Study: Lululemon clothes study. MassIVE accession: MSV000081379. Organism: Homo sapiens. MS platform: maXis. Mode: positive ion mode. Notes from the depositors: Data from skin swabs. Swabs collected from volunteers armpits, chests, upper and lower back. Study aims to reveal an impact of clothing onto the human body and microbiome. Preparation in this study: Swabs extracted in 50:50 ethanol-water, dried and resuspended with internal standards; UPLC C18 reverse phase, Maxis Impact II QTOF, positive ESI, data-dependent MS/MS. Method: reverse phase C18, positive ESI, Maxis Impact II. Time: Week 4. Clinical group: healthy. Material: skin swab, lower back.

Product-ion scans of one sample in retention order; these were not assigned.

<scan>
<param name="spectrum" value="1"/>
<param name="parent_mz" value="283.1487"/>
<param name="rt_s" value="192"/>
<x>267.189 258.104 261.040 224.170 281.112 177.127 101.060 247.132 179.102 265.148</x>
<intensity>100.0 95.7 78.3 73.9 73.9 71.8 69.6 69.6 67.4 67.4</intensity>
</scan>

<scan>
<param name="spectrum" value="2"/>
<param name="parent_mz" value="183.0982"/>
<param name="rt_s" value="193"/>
<x>183.101 173.998 159.971 165.089 107.084 179.009 137.098 165.071 125.065 169.009</x>
<intensity>100.0 24.8 22.1 21.5 20.1 20.1 19.5 18.1 16.8 16.8</intensity>
</scan>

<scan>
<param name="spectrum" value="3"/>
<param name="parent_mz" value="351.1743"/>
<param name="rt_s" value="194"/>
<x>227.023 173.080 258.088 332.185 183.098 299.108 271.109 333.108 109.027 178.099</x>
<intensity>100.0 95.3 90.4 90.4 80.9 80.9 76.2 76.2 73.8 71.4</intensity>
</scan>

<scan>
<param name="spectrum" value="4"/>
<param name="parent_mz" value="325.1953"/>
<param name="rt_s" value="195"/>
<x>325.200 137.061 167.044 105.035 301.078 261.187 279.122 308.011 99.118 152.037</x>
<intensity>100.0 38.8 32.1 27.6 27.6 25.4 25.4 24.6 23.1 23.1</intensity>
</scan>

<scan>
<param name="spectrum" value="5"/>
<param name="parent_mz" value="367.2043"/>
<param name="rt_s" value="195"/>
<x>367.210 365.189 311.136 159.073 198.095 296.081 315.143 349.385 353.170 351.190</x>
<intensity>100.0 13.9 12.0 8.7 8.0 7.8 7.6 7.6 7.6 7.3</intensity>
</scan>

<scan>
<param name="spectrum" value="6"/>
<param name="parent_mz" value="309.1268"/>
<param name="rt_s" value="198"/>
<x>175.132 291.140 149.133 307.160 262.186 283.017 293.206 121.108 293.155 265.200</x>
<intensity>100.0 69.2 49.4 46.1 45.1 40.6 39.5 36.3 36.3 35.2</intensity>
</scan>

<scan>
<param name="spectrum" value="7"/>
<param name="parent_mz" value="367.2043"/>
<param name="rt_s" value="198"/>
<x>181.051 349.195 357.101 185.076 365.200 251.130 327.105 233.106 285.062 233.079</x>
<intensity>100.0 69.9 60.2 48.2 43.4 38.6 38.6 37.4 36.1 35.0</intensity>
</scan>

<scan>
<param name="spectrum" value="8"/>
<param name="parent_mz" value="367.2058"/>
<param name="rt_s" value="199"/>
<x>367.211 365.200 224.232 348.105 157.105 345.680 161.139 352.116 247.184 169.126</x>
<intensity>100.0 40.2 26.8 25.7 21.8 21.8 21.2 21.2 19.6 19.0</intensity>
</scan>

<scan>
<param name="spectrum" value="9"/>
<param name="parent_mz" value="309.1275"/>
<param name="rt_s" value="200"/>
<x>309.130 268.101 286.069 237.030 252.102 241.187 291.087 218.046 151.039 307.142</x>
<intensity>100.0 17.7 17.2 16.3 15.8 14.3 14.3 13.3 12.8 12.8</intensity>
</scan>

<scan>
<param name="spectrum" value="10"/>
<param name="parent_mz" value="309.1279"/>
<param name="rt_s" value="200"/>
<x>309.131 223.075 177.032 188.060 247.065 204.079 281.072 136.118 275.200 111.079</x>
<intensity>100.0 25.8 20.5 20.5 16.8 15.8 15.8 15.3 14.7 14.2</intensity>
</scan>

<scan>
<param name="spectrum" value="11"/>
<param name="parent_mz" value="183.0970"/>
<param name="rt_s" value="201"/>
<x>183.098 159.970 139.073 151.073 156.144 155.102 141.962 88.933 142.050 121.064</x>
<intensity>100.0 44.1 24.8 23.6 21.7 19.3 18.0 17.4 16.1 14.3</intensity>
</scan>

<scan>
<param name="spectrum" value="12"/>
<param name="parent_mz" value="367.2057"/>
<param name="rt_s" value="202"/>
<x>367.209 251.123 293.133 309.166 365.190 365.159 115.079 267.156 265.140 111.123</x>
<intensity>100.0 31.6 15.0 11.8 10.4 7.9 7.7 7.3 7.1 7.0</intensity>
</scan>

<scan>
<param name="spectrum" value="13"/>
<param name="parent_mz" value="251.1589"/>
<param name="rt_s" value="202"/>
<x>251.163 134.069 219.082 210.048 134.940 129.053 85.103 139.113 193.075 235.148</x>
<intensity>100.0 30.8 30.8 25.2 24.5 23.8 19.6 19.6 18.9 17.5</intensity>
</scan>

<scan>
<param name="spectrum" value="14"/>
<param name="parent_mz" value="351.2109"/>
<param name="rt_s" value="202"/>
<x>351.215 333.204 212.117 349.199 293.154 333.180 333.313 203.019 333.228 349.124</x>
<intensity>100.0 11.4 8.0 8.0 7.5 7.3 7.1 6.8 6.6 6.6</intensity>
</scan>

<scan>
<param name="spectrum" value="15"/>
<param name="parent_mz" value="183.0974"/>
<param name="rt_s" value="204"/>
<x>183.100 143.080 106.964 159.974 140.049 153.055 165.089 109.104 156.138 165.066</x>
<intensity>100.0 41.6 31.9 31.0 24.8 24.8 23.9 22.1 19.5 16.8</intensity>
</scan>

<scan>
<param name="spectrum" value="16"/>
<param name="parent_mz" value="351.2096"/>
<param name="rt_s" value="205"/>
<x>351.214 235.095 326.896 172.114 255.048 333.222 285.130 166.063 297.100 139.049</x>
<intensity>100.0 43.8 14.3 12.5 12.5 12.5 11.8 11.4 11.0 10.7</intensity>
</scan>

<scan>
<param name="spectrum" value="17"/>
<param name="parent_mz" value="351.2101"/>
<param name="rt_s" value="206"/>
<x>351.214 293.133 333.210 235.096 349.195 325.106 219.094 323.152 293.173 333.141</x>
<intensity>100.0 19.5 18.1 17.4 15.0 13.6 12.2 10.8 10.5 10.5</intensity>
</scan>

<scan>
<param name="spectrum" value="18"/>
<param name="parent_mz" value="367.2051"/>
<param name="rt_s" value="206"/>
<x>367.209 365.193 365.128 257.107 165.079 208.088 251.126 167.073 270.163 267.081</x>
<intensity>100.0 55.9 30.0 24.1 21.8 21.8 21.2 20.0 20.0 18.8</intensity>
</scan>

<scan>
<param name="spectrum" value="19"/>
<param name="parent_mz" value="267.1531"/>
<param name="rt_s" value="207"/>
<x>267.156 109.059 244.184 165.092 162.987 154.094 162.099 212.146 249.057 93.069</x>
<intensity>100.0 18.3 18.3 15.7 14.7 14.1 14.1 14.1 13.6 12.0</intensity>
</scan>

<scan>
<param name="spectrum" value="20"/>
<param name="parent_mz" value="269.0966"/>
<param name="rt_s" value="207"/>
<x>269.099 145.052 177.059 223.029 241.051 250.940 218.084 225.100 235.081 245.977</x>
<intensity>100.0 6.6 5.3 5.3 5.3 5.3 5.2 4.8 4.8 4.5</intensity>
</scan>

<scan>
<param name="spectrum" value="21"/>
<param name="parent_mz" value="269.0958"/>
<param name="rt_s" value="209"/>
<x>269.097 179.996 111.073 140.031 223.103 183.019 157.090 168.153 251.119 267.156</x>
<intensity>100.0 28.2 25.0 24.2 24.2 21.0 20.2 20.2 20.2 19.4</intensity>
</scan>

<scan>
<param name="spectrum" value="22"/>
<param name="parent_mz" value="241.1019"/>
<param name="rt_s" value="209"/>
<x>241.104 187.048 225.149 213.943 167.073 100.046 124.118 223.119 225.107 169.019</x>
<intensity>100.0 24.9 20.6 20.0 18.8 17.6 17.6 17.6 17.6 16.4</intensity>
</scan>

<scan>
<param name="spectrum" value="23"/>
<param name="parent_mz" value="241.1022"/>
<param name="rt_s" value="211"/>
<x>241.104 221.094 225.111 179.108 127.115 111.087 181.109 125.100 153.127 223.178</x>
<intensity>100.0 28.9 25.3 22.5 21.8 21.1 19.7 19.0 19.0 17.6</intensity>
</scan>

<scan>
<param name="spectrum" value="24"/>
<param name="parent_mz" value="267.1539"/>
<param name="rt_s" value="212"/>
<x>267.157 249.150 251.132 128.959 205.162 221.118 209.114 99.045 191.142 179.105</x>
<intensity>100.0 17.4 16.6 15.4 15.4 12.5 11.6 10.8 10.8 10.4</intensity>
</scan>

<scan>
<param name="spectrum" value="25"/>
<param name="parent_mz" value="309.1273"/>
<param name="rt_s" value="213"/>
<x>309.131 171.118 213.162 293.073 155.109 172.098 131.969 244.097 251.097 291.320</x>
<intensity>100.0 15.5 15.5 14.1 13.7 12.6 12.3 11.6 11.6 11.6</intensity>
</scan>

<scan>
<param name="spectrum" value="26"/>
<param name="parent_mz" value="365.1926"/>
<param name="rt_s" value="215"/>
<x>365.193 277.149 276.093 317.041 125.056 329.172 81.068 195.096 258.981 139.028</x>
<intensity>100.0 37.4 32.5 31.7 29.3 29.3 26.8 26.8 24.4 23.6</intensity>
</scan>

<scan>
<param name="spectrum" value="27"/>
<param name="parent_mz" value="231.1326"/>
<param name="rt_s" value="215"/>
<x>125.094 198.140 170.062 171.118 211.074 231.131 170.082 99.082 159.115 203.082</x>
<intensity>100.0 93.3 90.0 86.7 86.7 83.3 80.0 76.7 76.7 70.0</intensity>
</scan>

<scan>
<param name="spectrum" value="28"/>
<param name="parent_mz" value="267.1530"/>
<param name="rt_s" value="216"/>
<x>267.157 249.094 233.173 260.136 251.195 125.107 247.118 265.174 123.119 221.070</x>
<intensity>100.0 20.5 19.9 19.9 17.4 14.3 14.3 14.3 13.7 13.0</intensity>
</scan>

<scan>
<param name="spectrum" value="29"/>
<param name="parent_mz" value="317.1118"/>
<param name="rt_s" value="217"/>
<x>317.116 107.050 185.039 251.088 115.039 158.996 231.017 315.158 291.036 108.052</x>
<intensity>100.0 75.8 54.1 36.6 32.9 30.4 30.4 30.4 28.6 28.0</intensity>
</scan>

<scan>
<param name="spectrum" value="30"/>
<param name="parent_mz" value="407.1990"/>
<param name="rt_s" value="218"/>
<x>251.121 391.179 389.261 233.113 235.105 317.123 334.206 193.988 202.042 225.011</x>
<intensity>100.0 98.0 90.0 78.0 76.0 70.0 68.0 64.0 62.0 62.0</intensity>
</scan>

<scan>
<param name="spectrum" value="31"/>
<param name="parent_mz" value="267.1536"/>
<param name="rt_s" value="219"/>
<x>267.156 212.921 161.127 249.141 159.113 147.115 109.088 226.103 229.144 233.055</x>
<intensity>100.0 26.5 25.7 25.0 22.8 22.1 19.8 19.8 19.1 19.1</intensity>
</scan>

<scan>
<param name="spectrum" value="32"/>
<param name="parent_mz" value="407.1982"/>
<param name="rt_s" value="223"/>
<x>405.188 194.122 388.103 235.136 121.100 293.149 121.042 197.051 167.069 228.231</x>
<intensity>100.0 43.4 43.4 42.1 41.0 41.0 38.5 38.5 37.3 36.1</intensity>
</scan>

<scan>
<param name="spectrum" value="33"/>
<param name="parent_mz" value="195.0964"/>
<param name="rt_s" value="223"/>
<x>195.097 176.979 163.036 105.035 177.024 177.998</x>
<intensity>100.0 18.3 17.7 16.5 13.4 11.0</intensity>
</scan>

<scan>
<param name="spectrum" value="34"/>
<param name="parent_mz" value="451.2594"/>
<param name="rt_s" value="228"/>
<x>449.248 433.264 231.065 351.794 180.124 227.155 435.273 193.089 215.121 235.087</x>
<intensity>100.0 50.4 32.5 31.6 30.8 30.8 30.8 29.9 29.9 28.2</intensity>
</scan>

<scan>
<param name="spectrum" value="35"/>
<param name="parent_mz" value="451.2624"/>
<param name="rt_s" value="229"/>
<x>449.253 451.265 253.140 393.225 393.191 234.117 225.107 167.111 169.128 375.083</x>
<intensity>100.0 95.2 33.6 33.6 31.2 29.6 28.8 28.0 26.4 26.4</intensity>
</scan>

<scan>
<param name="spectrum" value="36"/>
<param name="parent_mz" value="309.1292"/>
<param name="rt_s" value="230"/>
<x>309.131 190.045 83.089 275.164 267.198 307.196 269.083 208.151 155.106 177.016</x>
<intensity>100.0 18.3 17.8 17.8 17.3 17.3 16.7 16.2 15.2 14.7</intensity>
</scan>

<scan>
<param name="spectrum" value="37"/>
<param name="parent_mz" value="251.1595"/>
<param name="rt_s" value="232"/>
<x>251.160 234.949 249.148 170.124 231.055 205.059 221.041 172.059 204.199 232.022</x>
<intensity>100.0 10.9 8.8 7.8 7.8 7.4 6.9 6.7 6.7 5.9</intensity>
</scan>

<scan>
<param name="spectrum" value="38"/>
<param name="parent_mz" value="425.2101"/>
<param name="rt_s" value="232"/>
<x>425.216 423.236 423.191 266.922 335.230 97.074 113.058 229.116 409.275 167.078</x>
<intensity>100.0 25.7 25.1 18.7 18.2 17.7 17.7 17.7 17.7 17.1</intensity>
</scan>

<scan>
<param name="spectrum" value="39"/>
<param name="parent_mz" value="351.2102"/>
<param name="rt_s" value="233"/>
<x>351.212 99.058 276.043 271.129 213.040 234.083 317.129 336.105 349.195 349.258</x>
<intensity>100.0 26.0 22.8 22.2 21.5 20.3 20.3 19.0 19.0 19.0</intensity>
</scan>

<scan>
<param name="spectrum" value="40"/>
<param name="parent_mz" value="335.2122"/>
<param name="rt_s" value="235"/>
<x>293.312 311.080 317.203 333.206 267.084 326.176 195.144 154.057 182.075 276.106</x>
<intensity>100.0 90.0 87.5 87.5 85.0 85.0 80.0 70.0 70.0 70.0</intensity>
</scan>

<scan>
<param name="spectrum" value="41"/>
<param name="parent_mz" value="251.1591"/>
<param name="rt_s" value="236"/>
<x>251.162 241.104 131.091 134.106 234.953 147.112 233.151 161.091 217.165 163.081</x>
<intensity>100.0 15.3 13.1 13.1 13.1 12.2 12.2 10.9 10.9 10.5</intensity>
</scan>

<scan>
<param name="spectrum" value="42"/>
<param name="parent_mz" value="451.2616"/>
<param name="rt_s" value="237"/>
<x>451.265 449.251 449.219 249.151 393.225 433.261 308.112 445.068 173.116 295.198</x>
<intensity>100.0 21.4 17.8 17.5 14.6 12.9 11.7 11.0 10.7 10.7</intensity>
</scan>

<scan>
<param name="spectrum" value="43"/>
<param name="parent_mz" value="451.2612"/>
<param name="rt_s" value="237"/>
<x>449.248 451.266 449.212 219.174 335.161 177.059 193.069 433.171 167.160 332.073</x>
<intensity>100.0 75.0 41.1 29.8 29.0 25.8 25.8 25.8 25.0 25.0</intensity>
</scan>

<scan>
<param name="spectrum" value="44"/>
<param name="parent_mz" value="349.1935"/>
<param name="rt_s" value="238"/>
<x>349.196 291.154 234.822 259.866 97.100 250.098 334.010 208.039 295.191 227.131</x>
<intensity>100.0 29.9 25.9 23.1 22.4 21.1 19.7 19.0 19.0 18.4</intensity>
</scan>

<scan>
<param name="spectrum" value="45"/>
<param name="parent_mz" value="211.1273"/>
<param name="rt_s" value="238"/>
<x>149.059 193.154 162.109 153.092 160.985 181.066 175.150 118.972 135.139 182.092</x>
<intensity>100.0 83.3 80.6 77.8 77.8 75.0 69.5 55.5 55.5 50.0</intensity>
</scan>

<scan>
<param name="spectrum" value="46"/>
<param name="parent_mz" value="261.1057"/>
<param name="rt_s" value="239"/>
<x>246.033 97.063 259.100 257.071 247.037 149.063 183.138 243.183 243.149 220.171</x>
<intensity>100.0 87.8 84.8 81.8 78.8 75.8 72.7 69.7 63.6 60.6</intensity>
</scan>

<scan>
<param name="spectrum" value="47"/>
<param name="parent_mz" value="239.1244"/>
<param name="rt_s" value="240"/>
<x>163.075 105.034 164.081 228.102 221.153 163.030 221.130 159.083 106.035 177.093</x>
<intensity>100.0 31.2 20.4 16.9 13.5 11.2 10.8 10.4 9.6 9.2</intensity>
</scan>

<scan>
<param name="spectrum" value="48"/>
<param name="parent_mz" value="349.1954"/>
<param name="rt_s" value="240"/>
<x>349.200 105.035 242.134 347.185 113.065 286.052 302.095 213.084 275.161 294.217</x>
<intensity>100.0 26.6 22.1 22.1 19.5 19.5 19.5 16.9 16.9 16.9</intensity>
</scan>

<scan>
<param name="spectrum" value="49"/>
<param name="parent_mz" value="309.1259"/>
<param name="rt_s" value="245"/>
<x>177.064 107.050 151.073 262.151 163.107 177.126 276.195 303.075 105.069 307.103</x>
<intensity>100.0 94.8 92.3 92.3 87.2 87.2 84.6 84.6 82.0 82.0</intensity>
</scan>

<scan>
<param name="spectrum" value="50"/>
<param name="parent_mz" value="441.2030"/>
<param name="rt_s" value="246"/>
<x>109.067 119.048 123.039 260.020 300.131 388.091 181.120 323.133 429.188 171.045</x>
<intensity>100.0 87.8 85.4 85.4 85.4 85.4 82.9 82.9 78.0 75.6</intensity>
</scan>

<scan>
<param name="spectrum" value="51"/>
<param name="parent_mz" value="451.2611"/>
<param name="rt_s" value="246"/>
<x>449.251 451.265 433.259 261.108 86.070 156.055 309.176 434.249 163.081 169.042</x>
<intensity>100.0 75.3 27.6 22.4 20.1 20.1 19.0 19.0 18.4 17.2</intensity>
</scan>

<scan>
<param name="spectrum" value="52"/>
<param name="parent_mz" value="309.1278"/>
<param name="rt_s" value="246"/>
<x>309.131 194.088 238.102 256.120 105.034 183.101 159.083 117.091 146.147 257.183</x>
<intensity>100.0 19.6 18.1 17.6 17.1 17.1 16.6 16.1 15.6 15.6</intensity>
</scan>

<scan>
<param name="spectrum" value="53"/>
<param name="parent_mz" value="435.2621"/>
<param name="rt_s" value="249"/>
<x>433.230 233.079 433.224 167.070 329.096 135.079 227.083 291.045 379.186 433.263</x>
<intensity>100.0 58.2 53.8 47.8 47.8 44.8 44.8 44.8 44.8 43.3</intensity>
</scan>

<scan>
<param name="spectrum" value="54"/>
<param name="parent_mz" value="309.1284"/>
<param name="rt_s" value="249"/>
<x>109.105 307.190 258.859 274.190 161.058 215.059 191.150 291.186 243.084 229.080</x>
<intensity>100.0 92.1 89.5 89.5 84.2 78.9 65.8 65.8 63.2 60.5</intensity>
</scan>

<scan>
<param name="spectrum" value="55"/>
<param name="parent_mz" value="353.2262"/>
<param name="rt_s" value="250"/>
<x>353.228 351.217 222.105 320.137 277.113 257.144 188.081 295.057 296.156 167.103</x>
<intensity>100.0 20.7 18.0 17.1 16.1 15.7 15.2 13.4 12.4 12.0</intensity>
</scan>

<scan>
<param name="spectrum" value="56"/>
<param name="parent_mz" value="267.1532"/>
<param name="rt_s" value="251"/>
<x>267.156 200.107 80.022 251.204 97.065 206.121 247.161 125.060 155.037 198.067</x>
<intensity>100.0 27.1 24.0 23.3 20.9 20.2 20.2 18.6 18.6 17.8</intensity>
</scan>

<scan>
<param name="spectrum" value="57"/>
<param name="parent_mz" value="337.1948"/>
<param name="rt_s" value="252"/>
<x>337.198 335.216 207.066 219.132 300.919 155.114 183.117 228.090 271.090 141.088</x>
<intensity>100.0 29.7 17.6 15.1 14.6 13.0 13.0 13.0 12.6 12.1</intensity>
</scan>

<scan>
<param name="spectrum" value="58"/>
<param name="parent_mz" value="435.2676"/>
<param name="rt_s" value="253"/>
<x>435.272 433.219 153.077 291.188 324.230 213.055 109.065 123.042 150.132 139.101</x>
<intensity>100.0 38.7 23.2 21.9 21.3 20.6 20.0 19.4 19.4 18.7</intensity>
</scan>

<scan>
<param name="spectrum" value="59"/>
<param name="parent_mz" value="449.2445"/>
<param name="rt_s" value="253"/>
<x>449.249 240.100 323.184 180.042 355.044 434.233 245.153 125.020 356.062 213.119</x>
<intensity>100.0 37.9 34.0 32.0 30.1 30.1 29.1 28.1 28.1 27.2</intensity>
</scan>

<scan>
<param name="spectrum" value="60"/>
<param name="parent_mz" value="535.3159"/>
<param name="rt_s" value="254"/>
<x>535.320 533.270 337.199 500.274 499.293 293.170 179.046 337.110 289.149 501.660</x>
<intensity>100.0 23.1 21.6 21.6 19.1 18.6 17.6 17.6 17.1 17.1</intensity>
</scan>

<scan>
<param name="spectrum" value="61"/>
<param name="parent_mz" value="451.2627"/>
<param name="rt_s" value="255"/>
<x>451.266 245.142 449.214 433.251 307.159 326.141 449.253 415.225 209.077 332.156</x>
<intensity>100.0 40.1 37.5 23.4 20.8 20.8 20.8 19.8 18.8 18.2</intensity>
</scan>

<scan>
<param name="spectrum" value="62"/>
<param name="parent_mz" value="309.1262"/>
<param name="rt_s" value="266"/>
<x>309.130 173.137 139.096 203.042 228.134 120.091 131.052 293.166 239.073 270.096</x>
<intensity>100.0 13.1 12.2 11.6 10.7 9.8 9.8 9.8 9.5 9.5</intensity>
</scan>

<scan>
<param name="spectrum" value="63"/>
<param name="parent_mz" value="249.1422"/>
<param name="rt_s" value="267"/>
<x>249.145 205.119 221.085 247.089 117.087</x>
<intensity>100.0 21.5 18.5 17.0 15.6</intensity>
</scan>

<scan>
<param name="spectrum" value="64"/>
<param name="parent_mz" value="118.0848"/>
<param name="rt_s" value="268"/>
<x>118.087 99.005</x>
<intensity>100.0 25.0</intensity>
</scan>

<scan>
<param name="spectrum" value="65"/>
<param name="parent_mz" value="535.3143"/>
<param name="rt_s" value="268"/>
<x>535.316 533.301 517.319 422.126 377.192 188.065 266.099 251.122 454.079 356.121</x>
<intensity>100.0 30.8 27.3 25.6 23.8 23.3 21.5 19.2 19.2 18.6</intensity>
</scan>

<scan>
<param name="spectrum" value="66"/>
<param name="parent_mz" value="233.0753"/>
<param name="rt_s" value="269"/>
<x>233.077 200.054 186.131 213.102 181.032 164.918 217.077 216.997 175.035 151.002</x>
<intensity>100.0 25.6 24.1 23.3 19.5 16.5 16.5 15.0 13.5 9.8</intensity>
</scan>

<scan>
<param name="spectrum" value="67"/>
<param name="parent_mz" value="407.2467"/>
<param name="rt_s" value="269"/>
<x>139.047 204.057 244.097 121.039 391.165 143.106 260.159 396.679 251.186 257.154</x>
<intensity>100.0 69.0 67.3 63.8 62.1 58.6 58.6 58.6 56.9 55.2</intensity>
</scan>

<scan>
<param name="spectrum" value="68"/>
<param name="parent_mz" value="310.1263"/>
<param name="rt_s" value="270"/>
<x>275.118 99.045 265.096 211.164 212.103 291.200 253.093 293.213 213.163 152.076</x>
<intensity>100.0 91.9 86.5 83.8 83.8 83.8 81.1 81.1 78.4 75.7</intensity>
</scan>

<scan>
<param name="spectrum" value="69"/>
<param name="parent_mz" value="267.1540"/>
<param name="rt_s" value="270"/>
<x>267.158 254.091 224.910 245.112 136.072 232.086 125.098 241.110 193.074 265.096</x>
<intensity>100.0 56.7 44.8 44.8 43.3 40.3 38.8 37.3 34.3 32.8</intensity>
</scan>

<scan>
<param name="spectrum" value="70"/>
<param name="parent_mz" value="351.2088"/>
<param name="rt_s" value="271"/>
<x>248.096 193.127 264.128 135.079 287.036 227.062 313.315 262.154 129.088 335.084</x>
<intensity>100.0 88.9 88.9 86.2 86.2 77.8 77.8 75.0 69.5 66.7</intensity>
</scan>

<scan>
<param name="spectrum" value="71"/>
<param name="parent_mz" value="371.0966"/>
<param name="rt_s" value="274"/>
<x>275.080 173.122 343.114 145.016 249.062 113.055 240.232 327.134 124.988 369.247</x>
<intensity>100.0 51.1 44.4 40.0 38.9 36.7 35.6 35.6 34.4 34.4</intensity>
</scan>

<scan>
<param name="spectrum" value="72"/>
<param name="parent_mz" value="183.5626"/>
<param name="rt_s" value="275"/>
<x>172.054 179.023 142.999 161.012 143.028 159.966 181.061 174.056 181.036 145.006</x>
<intensity>100.0 91.5 57.4 44.2 40.3 40.3 30.2 28.7 28.7 27.1</intensity>
</scan>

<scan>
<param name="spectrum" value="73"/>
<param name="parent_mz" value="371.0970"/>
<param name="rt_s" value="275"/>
<x>343.107 231.051 249.064 143.005 163.028 275.081 327.113 271.152 113.054 285.073</x>
<intensity>100.0 91.4 74.3 68.5 55.7 51.4 51.4 50.0 47.1 47.1</intensity>
</scan>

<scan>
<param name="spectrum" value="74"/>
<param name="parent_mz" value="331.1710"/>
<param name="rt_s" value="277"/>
<x>113.059 329.654 139.080 210.216 163.117 133.075 147.038 119.011 228.939 161.094</x>
<intensity>100.0 28.4 26.1 26.1 23.9 23.1 23.1 22.4 22.4 21.6</intensity>
</scan>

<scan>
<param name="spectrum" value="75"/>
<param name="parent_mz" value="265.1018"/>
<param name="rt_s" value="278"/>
<x>265.104 249.136 177.157 203.051 248.087 213.163 217.106 206.150 205.122 189.080</x>
<intensity>100.0 31.2 23.9 21.0 18.1 17.4 17.4 15.2 13.0 12.3</intensity>
</scan>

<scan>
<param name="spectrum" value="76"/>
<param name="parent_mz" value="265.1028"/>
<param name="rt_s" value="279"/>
<x>265.106 263.197 209.117 247.936 249.154 224.095</x>
<intensity>100.0 10.5 9.0 9.0 9.0 4.5</intensity>
</scan>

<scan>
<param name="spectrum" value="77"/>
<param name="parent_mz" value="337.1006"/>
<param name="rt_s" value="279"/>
<x>335.218 337.105 335.182 274.134 210.092 81.070 205.873 283.089 204.071 224.080</x>
<intensity>100.0 70.7 43.1 33.0 32.1 31.2 25.7 25.7 24.8 24.8</intensity>
</scan>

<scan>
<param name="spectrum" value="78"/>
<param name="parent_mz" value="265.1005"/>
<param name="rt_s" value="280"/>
<x>254.101 147.107 207.115 220.074 157.047 210.040 229.071 209.080 155.102 248.209</x>
<intensity>100.0 68.2 63.6 63.6 59.1 56.8 54.5 47.7 40.9 31.8</intensity>
</scan>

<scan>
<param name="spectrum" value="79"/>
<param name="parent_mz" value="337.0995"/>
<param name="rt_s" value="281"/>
<x>337.103 335.217 87.047 335.179 171.102 205.122 313.005 328.111 99.080 241.073</x>
<intensity>100.0 48.4 24.5 23.3 20.8 20.1 18.9 18.2 17.0 17.0</intensity>
</scan>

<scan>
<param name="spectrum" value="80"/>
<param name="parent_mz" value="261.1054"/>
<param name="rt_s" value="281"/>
<x>227.125 113.061 124.033 207.057 243.102 245.084 99.080</x>
<intensity>100.0 87.5 87.5 75.0 71.9 65.7 62.5</intensity>
</scan>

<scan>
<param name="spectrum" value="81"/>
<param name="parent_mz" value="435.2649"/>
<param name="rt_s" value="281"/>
<x>435.269 298.168 433.248 189.118 250.110 121.042 221.106 234.081 321.193 372.803</x>
<intensity>100.0 32.4 29.8 25.8 24.5 23.2 23.2 23.2 22.5 21.9</intensity>
</scan>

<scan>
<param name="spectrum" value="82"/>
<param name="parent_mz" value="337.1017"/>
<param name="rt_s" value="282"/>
<x>337.105 335.218 335.181 300.170 184.129 191.120 293.063 123.046 243.108 97.063</x>
<intensity>100.0 23.4 21.2 19.6 18.5 17.9 15.8 15.2 15.2 14.7</intensity>
</scan>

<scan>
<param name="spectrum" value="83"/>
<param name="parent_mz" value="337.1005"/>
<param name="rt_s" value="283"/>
<x>337.103 335.221 292.218 335.189 211.019 211.071 321.375 328.149 176.042 221.069</x>
<intensity>100.0 13.8 12.8 12.5 11.5 10.8 10.8 10.8 10.5 10.2</intensity>
</scan>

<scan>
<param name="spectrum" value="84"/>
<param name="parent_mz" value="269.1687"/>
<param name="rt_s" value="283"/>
<x>269.169 223.129 224.131 91.055 169.123 109.098 247.080 120.036 173.122 208.090</x>
<intensity>100.0 29.8 23.6 17.3 16.8 16.3 14.9 14.4 14.4 14.4</intensity>
</scan>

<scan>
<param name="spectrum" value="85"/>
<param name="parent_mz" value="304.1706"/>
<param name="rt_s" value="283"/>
<x>113.060 264.124 197.054 269.064 114.065 296.150 168.060 140.965 286.237 241.110</x>
<intensity>100.0 25.4 18.5 18.0 16.4 16.4 15.3 14.3 14.3 13.8</intensity>
</scan>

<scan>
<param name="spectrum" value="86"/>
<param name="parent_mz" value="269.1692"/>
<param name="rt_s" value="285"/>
<x>269.172 223.128 224.139 159.023 196.102 133.980 160.992 219.076 248.934 249.066</x>
<intensity>100.0 43.6 20.0 14.3 14.3 12.5 11.4 11.1 10.7 10.0</intensity>
</scan>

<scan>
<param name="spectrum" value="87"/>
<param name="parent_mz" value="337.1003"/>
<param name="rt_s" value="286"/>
<x>335.219 176.077 214.105 335.179 124.991 294.921 183.100 245.149 303.196 125.096</x>
<intensity>100.0 79.6 77.6 77.6 75.5 75.5 69.4 61.2 57.1 55.1</intensity>
</scan>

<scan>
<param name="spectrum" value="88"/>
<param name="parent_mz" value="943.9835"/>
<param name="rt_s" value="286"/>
<x>943.990 580.261 827.451 479.274 681.245 855.468 261.081 398.147 591.303 537.303</x>
<intensity>100.0 22.9 22.9 21.5 21.5 20.8 20.1 20.1 20.1 19.4</intensity>
</scan>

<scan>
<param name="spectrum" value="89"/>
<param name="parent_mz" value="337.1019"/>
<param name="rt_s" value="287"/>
<x>337.104 237.935 282.175 327.897 278.138 293.209 298.884 316.024 335.193 321.131</x>
<intensity>100.0 22.8 20.4 20.4 17.5 17.0 16.5 15.5 13.6 13.1</intensity>
</scan>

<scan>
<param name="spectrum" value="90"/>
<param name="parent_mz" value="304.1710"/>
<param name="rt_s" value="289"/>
<x>113.059 300.932 93.071 245.196 114.066 218.125 292.150 137.056 266.079 262.083</x>
<intensity>100.0 26.1 25.4 25.4 22.5 21.7 21.0 20.3 20.3 18.1</intensity>
</scan>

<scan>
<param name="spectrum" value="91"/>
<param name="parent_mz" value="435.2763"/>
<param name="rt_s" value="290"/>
<x>435.280 433.251 139.049 292.153 381.345 369.170 368.172 390.007 142.133 178.029</x>
<intensity>100.0 56.2 35.8 29.2 27.7 27.0 24.1 23.4 22.6 22.6</intensity>
</scan>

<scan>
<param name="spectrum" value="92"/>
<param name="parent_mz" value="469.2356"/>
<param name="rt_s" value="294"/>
<x>469.237 225.121 281.126 145.100 249.019 245.128 363.218 153.995 173.135 190.149</x>
<intensity>100.0 41.0 25.4 24.6 24.6 23.9 23.9 23.1 23.1 23.1</intensity>
</scan>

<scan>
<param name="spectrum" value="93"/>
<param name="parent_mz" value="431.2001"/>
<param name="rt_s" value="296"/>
<x>133.064 297.137 97.067 125.092 275.079 279.120 223.113 243.101 381.027 134.073</x>
<intensity>100.0 50.0 21.2 20.7 19.0 19.0 18.5 18.5 17.9 17.4</intensity>
</scan>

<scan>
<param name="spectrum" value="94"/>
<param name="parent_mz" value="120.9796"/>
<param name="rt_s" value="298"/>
<x>84.961 120.979 84.993 102.971</x>
<intensity>100.0 23.4 19.5 19.5</intensity>
</scan>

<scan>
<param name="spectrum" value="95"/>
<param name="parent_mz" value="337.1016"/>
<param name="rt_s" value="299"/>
<x>337.105 113.061 318.181 124.113 307.204 255.038 81.065 236.105 245.077 306.155</x>
<intensity>100.0 16.3 15.4 15.0 14.2 13.8 13.4 13.4 13.4 13.0</intensity>
</scan>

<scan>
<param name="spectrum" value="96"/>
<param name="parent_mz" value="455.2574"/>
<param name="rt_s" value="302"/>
<x>455.260 215.112 251.063 413.181 447.197 159.113 314.133 381.124 425.201 124.080</x>
<intensity>100.0 35.0 29.3 28.5 28.5 25.2 25.2 25.2 23.6 22.8</intensity>
</scan>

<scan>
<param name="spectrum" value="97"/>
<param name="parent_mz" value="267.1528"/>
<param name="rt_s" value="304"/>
<x>217.088 245.175 251.163 167.068 251.211 250.933 107.024 183.087 217.039 265.084</x>
<intensity>100.0 67.6 64.9 59.5 59.5 56.8 51.4 46.0 46.0 46.0</intensity>
</scan>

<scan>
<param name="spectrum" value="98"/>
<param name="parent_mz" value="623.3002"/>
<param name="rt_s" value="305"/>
<x>623.303 227.065 277.113 393.915 294.183 475.298 268.137 454.788 517.610 345.099</x>
<intensity>100.0 24.2 17.7 17.2 16.7 16.7 16.3 16.3 16.3 15.8</intensity>
</scan>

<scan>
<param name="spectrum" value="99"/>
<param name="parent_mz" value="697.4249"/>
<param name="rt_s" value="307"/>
<x>697.429 269.126 463.277 337.264 373.107 582.556 245.112 508.166 517.270 599.784</x>
<intensity>100.0 38.7 37.8 36.9 31.5 31.5 29.7 29.7 29.7 29.7</intensity>
</scan>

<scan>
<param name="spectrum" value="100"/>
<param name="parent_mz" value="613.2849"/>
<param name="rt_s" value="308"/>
<x>613.291 425.178 227.060 284.095 133.100 418.362 267.081 579.374 522.337 339.194</x>
<intensity>100.0 60.5 30.3 26.8 23.2 23.2 22.5 21.8 21.1 20.4</intensity>
</scan>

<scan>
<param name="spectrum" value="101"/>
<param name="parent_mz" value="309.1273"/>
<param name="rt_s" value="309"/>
<x>309.129 263.082 97.100 227.056 223.093 264.084 189.114 248.130 275.208 107.077</x>
<intensity>100.0 7.5 7.4 6.2 6.0 5.9 5.1 4.2 4.2 3.7</intensity>
</scan>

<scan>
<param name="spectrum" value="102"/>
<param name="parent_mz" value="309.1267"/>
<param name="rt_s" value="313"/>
<x>309.130 293.206 290.943 119.087 301.852 255.168 125.029 227.062 231.095 283.026</x>
<intensity>100.0 11.0 7.7 7.3 7.3 6.7 6.5 6.5 6.5 6.1</intensity>
</scan>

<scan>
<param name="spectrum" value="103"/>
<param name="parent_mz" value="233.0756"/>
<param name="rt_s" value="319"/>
<x>191.081 218.152 126.098</x>
<intensity>100.0 91.6 75.0</intensity>
</scan>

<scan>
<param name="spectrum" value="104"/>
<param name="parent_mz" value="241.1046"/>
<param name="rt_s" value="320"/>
<x>241.105 139.087 191.048 158.070 207.181 229.065 231.749</x>
<intensity>100.0 28.1 26.3 23.7 23.7 16.7 10.5</intensity>
</scan>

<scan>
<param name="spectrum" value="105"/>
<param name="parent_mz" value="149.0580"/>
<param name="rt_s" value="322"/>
<x>149.060 105.030 133.883 105.143 122.048</x>
<intensity>100.0 16.8 4.3 3.6 2.6</intensity>
</scan>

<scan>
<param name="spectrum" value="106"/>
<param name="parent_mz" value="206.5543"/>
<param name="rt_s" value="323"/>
<x>105.033 197.011 204.059 160.988 179.001 198.014 178.974 106.036 186.047 199.024</x>
<intensity>100.0 26.4 15.3 13.6 7.8 6.4 5.6 4.8 4.5 4.5</intensity>
</scan>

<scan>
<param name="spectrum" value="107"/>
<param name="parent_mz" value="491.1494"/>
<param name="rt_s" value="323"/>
<x>334.097 149.060 475.105 105.034 335.098 371.077 160.990 476.112 389.092 179.001</x>
<intensity>100.0 20.7 17.2 15.6 11.3 8.3 7.1 4.7 4.6 4.4</intensity>
</scan>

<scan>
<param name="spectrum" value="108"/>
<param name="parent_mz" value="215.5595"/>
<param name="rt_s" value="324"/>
<x>105.033 160.994 186.096 195.053 178.996 173.094 204.056 87.028 161.030 207.063</x>
<intensity>100.0 44.3 33.0 32.2 27.0 25.2 25.2 24.4 24.4 22.6</intensity>
</scan>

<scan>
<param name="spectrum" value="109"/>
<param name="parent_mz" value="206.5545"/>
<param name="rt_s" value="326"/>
<x>105.034 160.991 197.010 106.037 188.973 179.001 195.055 107.039 105.059 151.983</x>
<intensity>100.0 56.3 53.3 40.1 21.8 19.3 18.3 15.2 14.2 12.7</intensity>
</scan>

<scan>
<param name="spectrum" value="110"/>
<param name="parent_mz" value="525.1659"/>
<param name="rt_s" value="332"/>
<x>525.171 163.076 251.129 439.214 522.342 243.080 359.867 455.264 505.176 147.124</x>
<intensity>100.0 15.9 15.4 14.2 13.8 13.4 13.0 13.0 13.0 12.6</intensity>
</scan>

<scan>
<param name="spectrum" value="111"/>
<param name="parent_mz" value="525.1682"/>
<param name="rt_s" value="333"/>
<x>525.173 454.023 266.170 171.094 504.330 381.232 475.223 253.149 507.923 466.197</x>
<intensity>100.0 11.9 11.6 9.8 9.5 9.0 9.0 8.7 8.7 8.5</intensity>
</scan>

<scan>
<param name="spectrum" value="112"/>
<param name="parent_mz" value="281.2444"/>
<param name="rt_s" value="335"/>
<x>137.075 117.077 167.140 183.141 237.987 247.243 141.093 175.145 247.206 265.103</x>
<intensity>100.0 70.6 58.8 58.8 56.9 56.9 52.9 47.1 47.1 45.1</intensity>
</scan>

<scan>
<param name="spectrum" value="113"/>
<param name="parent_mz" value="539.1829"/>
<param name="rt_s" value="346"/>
<x>539.189 109.098 399.197 461.305 519.242 285.170 143.108 181.117 349.233 453.256</x>
<intensity>100.0 9.8 9.0 9.0 8.8 8.2 8.0 8.0 7.7 7.7</intensity>
</scan>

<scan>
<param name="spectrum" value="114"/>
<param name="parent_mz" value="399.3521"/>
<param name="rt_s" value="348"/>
<x>296.294 297.298 324.980 390.701 239.246 350.857 190.941 297.264 359.689 381.303</x>
<intensity>100.0 21.2 7.7 6.0 5.7 5.7 5.5 5.5 5.3 5.3</intensity>
</scan>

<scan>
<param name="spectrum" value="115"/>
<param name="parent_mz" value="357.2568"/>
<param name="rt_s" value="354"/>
<x>357.261 163.074 339.187 95.087 143.134 193.085 187.135 297.240 348.009 353.143</x>
<intensity>100.0 49.7 28.3 21.4 18.2 18.2 16.4 16.4 16.4 15.7</intensity>
</scan>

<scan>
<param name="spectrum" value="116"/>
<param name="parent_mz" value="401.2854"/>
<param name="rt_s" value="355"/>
<x>401.289 219.058 243.124 163.071 110.067 379.004 384.232 268.156 373.195 355.212</x>
<intensity>100.0 31.6 27.8 21.1 20.3 19.5 19.5 18.8 18.8 18.0</intensity>
</scan>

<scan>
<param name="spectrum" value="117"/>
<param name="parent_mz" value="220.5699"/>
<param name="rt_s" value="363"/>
<x>105.033 215.021 209.062 105.006 218.063 160.992 193.018 151.024 161.104 106.023</x>
<intensity>100.0 68.9 32.4 27.0 25.0 24.3 23.6 21.6 20.9 20.3</intensity>
</scan>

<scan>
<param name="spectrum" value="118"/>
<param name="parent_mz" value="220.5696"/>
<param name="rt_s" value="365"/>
<x>105.033 215.020 160.989 218.077 209.061 216.027 163.076 161.087 133.084 210.065</x>
<intensity>100.0 69.8 37.4 33.8 24.5 23.0 22.3 20.9 19.4 19.4</intensity>
</scan>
